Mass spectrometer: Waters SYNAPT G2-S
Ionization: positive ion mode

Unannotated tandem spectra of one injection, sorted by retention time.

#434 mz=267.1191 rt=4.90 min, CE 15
120.9744:543 122.9718:500 130.9108:803 132.9014:650 133.9034:717 139.0084:521 151.0025:478 157.8886:500 159.0128:500 168.9244:999

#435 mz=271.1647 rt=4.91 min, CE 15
105.0686:714 118.0644:758 137.0758:999 148.9259:856 152.9025:523 164.9257:690 183.0938:542 189.0013:738 193.0191:595 198.1329:571

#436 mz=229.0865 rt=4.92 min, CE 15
104.0585:780 123.0070:891 123.0507:837 132.9044:513 135.0822:645 144.0796:594 150.9170:513 161.1001:513 170.1105:999 188.0268:459

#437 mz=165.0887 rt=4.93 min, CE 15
103.0541:76 109.0606:65 115.0584:71 118.0535:26 119.0848:41 121.0651:999 122.0683:49 123.0716:35 157.0180:34

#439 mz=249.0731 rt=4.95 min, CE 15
132.9053:470 133.9121:273 149.9061:999 150.9157:240 167.9209:233 190.9297:227 206.1650:130 208.9413:124 224.1452:191 244.9792:124

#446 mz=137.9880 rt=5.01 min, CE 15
103.1908:999 113.6120:955 116.5789:703

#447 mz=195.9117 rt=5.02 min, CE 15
105.0703:999 107.8806:444 116.9301:555 138.9620:611

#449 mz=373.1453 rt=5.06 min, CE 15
101.0416:500 105.0327:456 131.0844:608 136.9275:478 146.0697:586 161.9417:543 186.9245:543 209.0595:999 273.8979:478 284.8969:934

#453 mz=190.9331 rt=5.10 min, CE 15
117.0362:999 119.0754:704 120.0883:340 133.1030:409 135.0441:448 145.1009:749 154.0779:954 157.0645:451 173.0995:545

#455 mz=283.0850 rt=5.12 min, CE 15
118.0668:732 125.0431:690 130.0523:880 134.0943:619 141.0696:785 161.1220:975 202.0394:666 223.0700:619 271.2812:666 275.0564:999

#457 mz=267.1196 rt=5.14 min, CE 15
107.0850:549 131.9733:516 135.1706:649 147.0460:733 168.9095:999 173.0649:866 204.9677:633 210.0870:716 230.0964:533 243.2273:583

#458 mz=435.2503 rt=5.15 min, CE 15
144.0980:121 145.1015:121 195.1738:129 216.8696:121 249.8313:219 255.1577:431 316.9691:129 333.7049:187 363.7177:254 435.2496:999

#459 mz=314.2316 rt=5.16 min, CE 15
176.8949:634 187.9580:634 191.0719:576 195.0101:577 209.8748:807 213.8773:999 214.8302:884 226.2548:615 236.8624:557 262.8000:615

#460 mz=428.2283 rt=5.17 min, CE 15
163.0789:697 166.0868:813 208.0551:929 255.7955:790 291.8498:976 304.7952:813 399.2995:813 399.7421:999 425.2907:743 428.2329:837

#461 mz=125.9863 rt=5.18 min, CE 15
103.1175:999 110.1111:999

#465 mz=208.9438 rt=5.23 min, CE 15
120.9531:999 124.9665:441 132.9084:395 139.0542:349 139.9436:604 150.9166:418 156.9792:674

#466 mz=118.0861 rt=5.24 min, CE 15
118.0858:999

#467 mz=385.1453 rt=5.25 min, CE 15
160.8854:448 211.0028:964 239.8486:551 247.7392:568 290.8338:465 294.0591:448 294.8748:586 299.7776:689 307.8649:706 372.7751:999

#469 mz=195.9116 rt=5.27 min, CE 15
100.0974:163 108.0506:315 138.8907:202 167.1053:245 178.9623:447 179.0347:999 180.9150:184 182.0602:166 192.1095:175 193.0308:166

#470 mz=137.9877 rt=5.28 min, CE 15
117.5843:849 125.2233:999

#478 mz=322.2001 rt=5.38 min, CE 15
121.0893:584 132.0531:584 132.0815:999 143.8932:792 168.0105:603 187.0214:735 188.9996:754 234.0308:698 235.8274:942 303.1641:659

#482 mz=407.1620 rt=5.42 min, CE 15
171.0466:762 233.0271:937 233.1110:486 249.8198:487 275.1496:974 291.0123:649 303.7903:687 328.1330:524 381.7346:512 384.9087:999

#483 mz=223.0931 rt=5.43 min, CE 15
117.9780:999 132.9029:414 141.0670:366 153.9087:877 167.9158:366 177.8967:584 179.0051:512 195.0818:341

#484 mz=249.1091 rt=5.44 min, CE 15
118.9780:234 132.9021:303 132.9054:789 145.0991:250 149.9042:783 149.9081:981 167.9174:999 168.9275:257 185.9305:353 190.9314:595

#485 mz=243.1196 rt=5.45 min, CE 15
116.9820:818 137.0820:787 145.1009:999 149.0402:848 155.0876:574 156.9056:848 177.0378:787 180.8824:878 185.0982:784 217.1282:545

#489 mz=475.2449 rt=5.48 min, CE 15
105.0676:232 118.0421:205 138.1032:155 173.0938:177 224.8844:177 302.0767:182 374.7580:159 387.2276:150 455.9370:150 475.2466:999

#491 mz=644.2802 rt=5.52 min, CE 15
131.1367:592 195.0590:555 295.0728:740 350.0418:925 356.9230:574 362.8562:555 380.9692:943 421.8345:611 464.0034:999 579.7740:592

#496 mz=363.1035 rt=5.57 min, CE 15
147.0463:539 150.9144:939 169.1028:460 172.9816:799 173.8737:999 190.0993:739 248.9026:559 255.0131:420 292.0909:480 346.2253:679

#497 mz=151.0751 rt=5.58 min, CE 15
113.9638:949 128.0624:599 151.0737:999

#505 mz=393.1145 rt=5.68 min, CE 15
143.0924:782 156.0037:554 217.0829:999 218.0881:617 219.0430:602 236.8358:831 302.0846:662 310.8077:686 331.9957:650 374.9889:891
